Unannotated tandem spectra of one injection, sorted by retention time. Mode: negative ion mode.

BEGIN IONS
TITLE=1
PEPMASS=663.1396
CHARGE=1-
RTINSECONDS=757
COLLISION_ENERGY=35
331.0514 999
271.1375 22
END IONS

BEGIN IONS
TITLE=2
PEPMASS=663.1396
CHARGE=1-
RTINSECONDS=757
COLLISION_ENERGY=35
331.0102 999
332.0657 717
END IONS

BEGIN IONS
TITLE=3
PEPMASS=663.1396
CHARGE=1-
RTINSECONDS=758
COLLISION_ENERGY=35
331.0874 999
END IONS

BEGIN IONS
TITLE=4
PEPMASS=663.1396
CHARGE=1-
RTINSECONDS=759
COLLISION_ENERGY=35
331.0272 999
332.0313 850
271.1292 44
END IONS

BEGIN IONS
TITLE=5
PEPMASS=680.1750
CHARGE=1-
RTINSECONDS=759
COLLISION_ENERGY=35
331.1415 999
210.9460 25
END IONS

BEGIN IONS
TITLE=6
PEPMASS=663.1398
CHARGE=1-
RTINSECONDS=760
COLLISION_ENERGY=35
331.0695 999
END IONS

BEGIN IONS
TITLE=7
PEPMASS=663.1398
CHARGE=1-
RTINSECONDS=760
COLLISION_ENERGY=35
331.0486 999
332.1717 539
444.2272 32
END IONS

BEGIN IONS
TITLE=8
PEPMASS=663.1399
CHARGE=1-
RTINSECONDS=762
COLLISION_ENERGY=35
331.0352 999
END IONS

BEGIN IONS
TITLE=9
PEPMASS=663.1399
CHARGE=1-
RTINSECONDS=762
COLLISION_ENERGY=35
331.0679 999
331.9536 170
END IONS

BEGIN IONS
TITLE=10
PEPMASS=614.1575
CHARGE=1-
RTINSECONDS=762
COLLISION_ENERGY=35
331.0637 999
END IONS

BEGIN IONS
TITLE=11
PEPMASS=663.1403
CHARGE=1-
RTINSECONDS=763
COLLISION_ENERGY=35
331.0631 999
271.1330 22
END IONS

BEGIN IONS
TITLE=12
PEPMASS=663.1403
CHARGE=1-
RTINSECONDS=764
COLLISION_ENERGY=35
331.0770 999
END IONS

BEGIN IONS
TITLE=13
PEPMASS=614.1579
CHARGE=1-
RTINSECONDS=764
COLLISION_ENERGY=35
331.0436 999
END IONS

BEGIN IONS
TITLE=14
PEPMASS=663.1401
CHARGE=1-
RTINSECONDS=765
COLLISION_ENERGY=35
331.0492 999
271.0808 23
END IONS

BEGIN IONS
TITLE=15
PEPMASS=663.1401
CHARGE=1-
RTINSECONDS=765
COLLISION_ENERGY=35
331.0621 999
332.2131 54
END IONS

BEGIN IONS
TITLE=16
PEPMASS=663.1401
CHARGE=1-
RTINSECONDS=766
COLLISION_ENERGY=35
331.1613 999
333.1422 710
332.2152 604
273.0347 35
272.1346 28
210.9554 24
END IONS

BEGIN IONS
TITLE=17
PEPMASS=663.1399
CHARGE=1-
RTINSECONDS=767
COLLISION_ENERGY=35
331.0862 999
271.1228 21
END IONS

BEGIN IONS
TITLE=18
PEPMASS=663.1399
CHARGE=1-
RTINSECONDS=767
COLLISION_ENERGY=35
332.0950 999
331.1037 963
END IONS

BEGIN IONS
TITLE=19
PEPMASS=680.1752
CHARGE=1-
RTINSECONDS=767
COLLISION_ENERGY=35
331.1324 999
271.0320 50
END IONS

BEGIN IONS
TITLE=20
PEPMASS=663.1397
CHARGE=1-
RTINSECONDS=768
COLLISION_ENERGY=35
331.0629 999
271.1685 22
END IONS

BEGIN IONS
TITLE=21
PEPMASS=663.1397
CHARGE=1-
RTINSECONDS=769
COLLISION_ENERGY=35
332.1514 999
331.0963 892
212.0782 48
444.0467 36
588.2662 24
END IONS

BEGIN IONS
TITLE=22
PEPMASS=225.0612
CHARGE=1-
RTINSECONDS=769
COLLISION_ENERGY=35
179.0439 999
END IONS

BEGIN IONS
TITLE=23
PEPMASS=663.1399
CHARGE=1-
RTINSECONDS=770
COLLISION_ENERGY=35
331.0580 999
END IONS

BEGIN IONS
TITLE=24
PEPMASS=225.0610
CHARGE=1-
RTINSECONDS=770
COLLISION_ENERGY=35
179.0771 999
END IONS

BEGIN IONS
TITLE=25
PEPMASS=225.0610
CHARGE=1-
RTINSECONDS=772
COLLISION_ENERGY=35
179.0933 999
END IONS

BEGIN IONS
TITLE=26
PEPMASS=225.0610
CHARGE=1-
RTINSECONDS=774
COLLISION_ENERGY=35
179.0446 999
END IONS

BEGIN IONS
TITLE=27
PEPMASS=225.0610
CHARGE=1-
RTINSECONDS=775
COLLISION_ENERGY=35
179.0020 999
END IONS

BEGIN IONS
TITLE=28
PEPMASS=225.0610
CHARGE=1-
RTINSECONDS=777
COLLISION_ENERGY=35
179.0564 999
END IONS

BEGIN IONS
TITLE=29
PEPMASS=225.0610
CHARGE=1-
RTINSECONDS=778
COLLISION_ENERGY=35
179.0338 999
END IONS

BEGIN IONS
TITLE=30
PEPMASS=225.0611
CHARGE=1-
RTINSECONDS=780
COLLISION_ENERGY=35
179.1129 999
178.4855 83
END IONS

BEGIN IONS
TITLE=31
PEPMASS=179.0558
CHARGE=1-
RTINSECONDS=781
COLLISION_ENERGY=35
161.0868 999
89.0401 378
143.1267 290
119.0054 149
86.9558 97
149.0230 81
113.0703 80
135.1326 66
159.0049 64
130.9656 55
70.9526 42
117.0523 30
141.0882 21
END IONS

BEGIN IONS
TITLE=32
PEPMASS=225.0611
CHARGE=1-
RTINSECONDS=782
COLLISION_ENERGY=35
179.0034 999
END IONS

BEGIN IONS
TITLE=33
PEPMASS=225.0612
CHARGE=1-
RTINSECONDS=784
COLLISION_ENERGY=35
179.0751 999
END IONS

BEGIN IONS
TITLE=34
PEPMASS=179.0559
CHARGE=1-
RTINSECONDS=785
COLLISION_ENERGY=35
161.0590 999
143.1304 388
89.0702 285
118.9522 188
159.0475 185
87.0767 104
130.9585 95
149.0626 74
117.0076 68
135.0411 56
113.0417 52
101.0366 46
106.9394 36
END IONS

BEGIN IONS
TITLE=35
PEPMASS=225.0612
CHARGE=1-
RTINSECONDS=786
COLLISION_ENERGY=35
179.1230 999
END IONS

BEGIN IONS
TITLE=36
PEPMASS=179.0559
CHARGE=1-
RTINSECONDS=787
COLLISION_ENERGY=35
161.0202 999
143.0860 316
89.0786 272
135.1167 158
117.0311 121
159.0595 112
118.9924 109
86.9769 84
131.1176 65
148.9736 54
141.1301 51
113.0954 41
125.0469 25
END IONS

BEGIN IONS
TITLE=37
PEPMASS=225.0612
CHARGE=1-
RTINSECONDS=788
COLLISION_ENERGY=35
178.9772 999
END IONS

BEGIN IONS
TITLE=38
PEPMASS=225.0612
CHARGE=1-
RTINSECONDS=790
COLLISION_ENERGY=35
178.9905 999
END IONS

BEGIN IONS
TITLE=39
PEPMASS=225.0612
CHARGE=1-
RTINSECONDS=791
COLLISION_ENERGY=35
179.0276 999
END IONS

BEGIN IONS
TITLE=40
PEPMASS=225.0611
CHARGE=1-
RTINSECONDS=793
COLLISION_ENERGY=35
179.0177 999
END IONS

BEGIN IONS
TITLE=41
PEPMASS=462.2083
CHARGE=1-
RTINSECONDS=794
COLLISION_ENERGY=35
418.1540 999
301.1484 73
268.2065 50
361.2732 37
312.2296 34
444.2225 25
END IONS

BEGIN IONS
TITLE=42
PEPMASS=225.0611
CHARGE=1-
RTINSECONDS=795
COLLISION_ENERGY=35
179.0177 999
END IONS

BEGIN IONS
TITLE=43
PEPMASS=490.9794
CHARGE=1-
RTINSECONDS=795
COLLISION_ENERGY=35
411.0160 999
END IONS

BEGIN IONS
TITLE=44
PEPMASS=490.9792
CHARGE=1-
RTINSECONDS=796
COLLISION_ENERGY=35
410.9842 999
END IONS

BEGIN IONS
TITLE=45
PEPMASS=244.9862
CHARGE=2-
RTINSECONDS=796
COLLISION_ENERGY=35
241.0089 999
169.0462 972
320.8528 354
97.0419 31
223.0843 28
205.1284 25
END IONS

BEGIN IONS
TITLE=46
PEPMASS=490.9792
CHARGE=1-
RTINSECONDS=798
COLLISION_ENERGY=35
410.9597 999
END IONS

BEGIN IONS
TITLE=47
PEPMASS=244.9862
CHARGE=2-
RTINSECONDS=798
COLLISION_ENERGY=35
241.0101 999
169.0465 974
320.9739 323
320.3611 40
96.9793 30
223.0764 26
205.1165 22
END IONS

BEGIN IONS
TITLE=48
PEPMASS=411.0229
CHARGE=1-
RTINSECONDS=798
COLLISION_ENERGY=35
241.0078 999
169.0427 110
331.0684 60
END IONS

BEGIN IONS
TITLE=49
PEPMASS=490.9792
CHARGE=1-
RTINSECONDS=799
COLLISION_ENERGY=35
411.0173 999
END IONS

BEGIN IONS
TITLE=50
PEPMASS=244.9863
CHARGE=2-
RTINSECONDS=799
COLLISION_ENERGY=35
241.0165 999
169.0499 961
320.8671 385
223.0992 26
97.0377 24
205.0521 21
END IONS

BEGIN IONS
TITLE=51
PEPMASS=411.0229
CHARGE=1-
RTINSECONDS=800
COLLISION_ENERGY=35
241.0089 999
169.0442 116
331.0750 59
END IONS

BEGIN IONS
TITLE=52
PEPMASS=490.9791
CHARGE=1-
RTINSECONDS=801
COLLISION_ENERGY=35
411.0233 999
END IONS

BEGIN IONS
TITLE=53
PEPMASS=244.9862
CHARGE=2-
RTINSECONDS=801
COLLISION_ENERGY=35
241.0002 999
169.0608 923
320.8048 361
205.0946 25
97.0739 24
223.0415 22
END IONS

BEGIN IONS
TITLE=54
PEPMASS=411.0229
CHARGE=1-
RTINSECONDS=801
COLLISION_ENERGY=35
241.0163 999
169.0076 109
331.0970 63
END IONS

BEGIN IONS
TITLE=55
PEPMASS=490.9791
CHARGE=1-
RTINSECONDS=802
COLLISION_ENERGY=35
411.0088 999
END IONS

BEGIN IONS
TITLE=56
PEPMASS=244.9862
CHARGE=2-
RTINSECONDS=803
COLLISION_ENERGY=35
241.0249 999
169.0405 865
320.8678 368
97.0544 32
223.1247 26
205.0986 21
END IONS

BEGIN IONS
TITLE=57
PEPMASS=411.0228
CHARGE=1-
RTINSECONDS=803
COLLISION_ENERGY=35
241.0013 999
169.0682 112
331.0371 54
END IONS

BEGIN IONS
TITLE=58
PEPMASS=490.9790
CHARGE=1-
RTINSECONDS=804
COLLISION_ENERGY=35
410.9857 999
END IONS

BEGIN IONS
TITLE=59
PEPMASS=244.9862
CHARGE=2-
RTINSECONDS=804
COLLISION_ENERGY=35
240.9899 999
169.0103 947
320.8555 372
223.0678 32
96.9791 24
END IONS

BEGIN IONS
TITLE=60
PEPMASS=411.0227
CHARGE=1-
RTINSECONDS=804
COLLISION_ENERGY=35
240.9664 999
169.0388 118
331.0887 58
END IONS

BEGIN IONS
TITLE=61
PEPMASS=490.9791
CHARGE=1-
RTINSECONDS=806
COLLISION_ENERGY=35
410.9943 999
END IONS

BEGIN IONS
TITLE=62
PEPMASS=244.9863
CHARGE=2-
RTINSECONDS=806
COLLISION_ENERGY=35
240.9604 999
169.0396 915
320.8431 348
97.0441 21
223.1326 21
END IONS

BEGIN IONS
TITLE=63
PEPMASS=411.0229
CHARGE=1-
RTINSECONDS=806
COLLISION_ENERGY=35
241.0104 999
169.1311 115
331.0636 54
END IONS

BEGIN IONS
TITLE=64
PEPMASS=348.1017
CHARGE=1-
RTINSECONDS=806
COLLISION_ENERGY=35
207.0673 999
304.0417 875
END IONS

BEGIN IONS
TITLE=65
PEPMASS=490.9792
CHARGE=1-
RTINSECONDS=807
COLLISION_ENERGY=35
410.9379 999
END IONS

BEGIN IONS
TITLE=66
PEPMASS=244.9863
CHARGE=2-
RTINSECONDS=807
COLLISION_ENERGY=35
241.0202 999
169.0254 858
320.8353 350
97.0338 25
223.1362 22
END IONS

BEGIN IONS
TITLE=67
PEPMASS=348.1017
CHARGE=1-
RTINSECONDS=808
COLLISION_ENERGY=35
207.0721 999
304.0368 840
END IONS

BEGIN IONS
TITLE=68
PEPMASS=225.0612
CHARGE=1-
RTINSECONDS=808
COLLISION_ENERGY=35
178.9559 999
END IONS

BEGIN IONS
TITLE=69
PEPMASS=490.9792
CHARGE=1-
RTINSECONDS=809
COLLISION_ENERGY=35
410.9805 999
END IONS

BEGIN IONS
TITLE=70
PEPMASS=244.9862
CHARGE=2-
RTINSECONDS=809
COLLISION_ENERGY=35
240.9842 999
168.9956 910
320.8129 353
223.0312 32
96.9973 23
END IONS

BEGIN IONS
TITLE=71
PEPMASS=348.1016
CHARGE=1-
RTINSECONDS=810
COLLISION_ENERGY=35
207.0764 999
304.1274 847
END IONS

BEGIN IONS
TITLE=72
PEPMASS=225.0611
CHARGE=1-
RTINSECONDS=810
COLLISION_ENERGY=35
179.0283 999
END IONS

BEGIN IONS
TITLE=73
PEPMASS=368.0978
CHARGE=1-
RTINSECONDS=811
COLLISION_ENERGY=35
206.0489 999
162.0848 159
160.1003 79
END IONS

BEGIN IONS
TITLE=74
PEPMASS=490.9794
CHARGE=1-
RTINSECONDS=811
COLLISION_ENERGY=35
410.9956 999
END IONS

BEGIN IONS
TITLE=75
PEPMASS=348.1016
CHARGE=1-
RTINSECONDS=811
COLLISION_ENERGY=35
207.0283 999
304.1328 828
END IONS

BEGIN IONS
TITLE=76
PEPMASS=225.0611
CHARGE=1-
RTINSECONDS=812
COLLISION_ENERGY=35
178.9704 999
END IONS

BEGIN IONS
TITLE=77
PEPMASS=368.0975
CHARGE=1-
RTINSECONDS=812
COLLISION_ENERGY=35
205.9809 999
162.0765 163
160.1335 86
END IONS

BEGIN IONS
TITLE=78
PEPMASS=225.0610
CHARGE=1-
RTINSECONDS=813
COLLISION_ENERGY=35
179.0057 999
END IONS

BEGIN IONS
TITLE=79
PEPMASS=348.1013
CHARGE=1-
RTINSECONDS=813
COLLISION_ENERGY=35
207.0508 999
304.0774 815
END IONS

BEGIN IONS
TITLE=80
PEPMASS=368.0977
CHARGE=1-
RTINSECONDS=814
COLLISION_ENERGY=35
206.0334 999
162.0917 175
160.1168 87
END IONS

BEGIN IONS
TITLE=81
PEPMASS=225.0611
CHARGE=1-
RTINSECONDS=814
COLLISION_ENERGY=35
178.9992 999
END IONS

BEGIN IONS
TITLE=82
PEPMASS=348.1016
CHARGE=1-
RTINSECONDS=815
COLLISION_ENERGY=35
207.0760 999
304.0260 825
END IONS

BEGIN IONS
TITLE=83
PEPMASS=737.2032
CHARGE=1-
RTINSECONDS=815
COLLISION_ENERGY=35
368.0469 999
END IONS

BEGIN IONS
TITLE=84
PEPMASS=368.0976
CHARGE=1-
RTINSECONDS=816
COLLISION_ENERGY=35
206.0158 999
162.0650 161
160.0749 83
END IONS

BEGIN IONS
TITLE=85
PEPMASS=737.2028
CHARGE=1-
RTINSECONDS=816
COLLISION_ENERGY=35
368.0873 999
END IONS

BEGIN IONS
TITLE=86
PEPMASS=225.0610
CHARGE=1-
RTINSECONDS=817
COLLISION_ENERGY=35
179.0115 999
END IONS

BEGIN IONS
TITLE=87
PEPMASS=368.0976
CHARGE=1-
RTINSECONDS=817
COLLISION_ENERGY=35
207.0143 999
206.0567 620
163.1002 153
162.0815 112
161.1617 75
160.1163 59
END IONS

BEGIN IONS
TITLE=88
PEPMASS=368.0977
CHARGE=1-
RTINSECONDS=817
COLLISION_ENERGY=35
205.9673 999
162.0964 166
160.1888 95
END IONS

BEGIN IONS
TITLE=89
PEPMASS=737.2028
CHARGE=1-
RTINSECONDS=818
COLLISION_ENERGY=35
368.0893 999
END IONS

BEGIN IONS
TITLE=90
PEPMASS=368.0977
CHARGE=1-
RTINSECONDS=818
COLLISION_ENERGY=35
207.0495 999
206.0649 711
163.0655 155
162.1581 143
161.1725 90
160.0947 76
END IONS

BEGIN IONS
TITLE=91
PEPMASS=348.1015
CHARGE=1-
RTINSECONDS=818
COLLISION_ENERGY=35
207.0637 999
304.0607 779
END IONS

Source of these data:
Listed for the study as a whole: Jatropha curcas, blank sample
Mass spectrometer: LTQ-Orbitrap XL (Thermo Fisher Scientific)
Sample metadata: tissue: fruit; dev stage: stage 1 (female flower-buds); organism: Jatropha curcas; isolate: KDRI2022_SE15_JC0001
Data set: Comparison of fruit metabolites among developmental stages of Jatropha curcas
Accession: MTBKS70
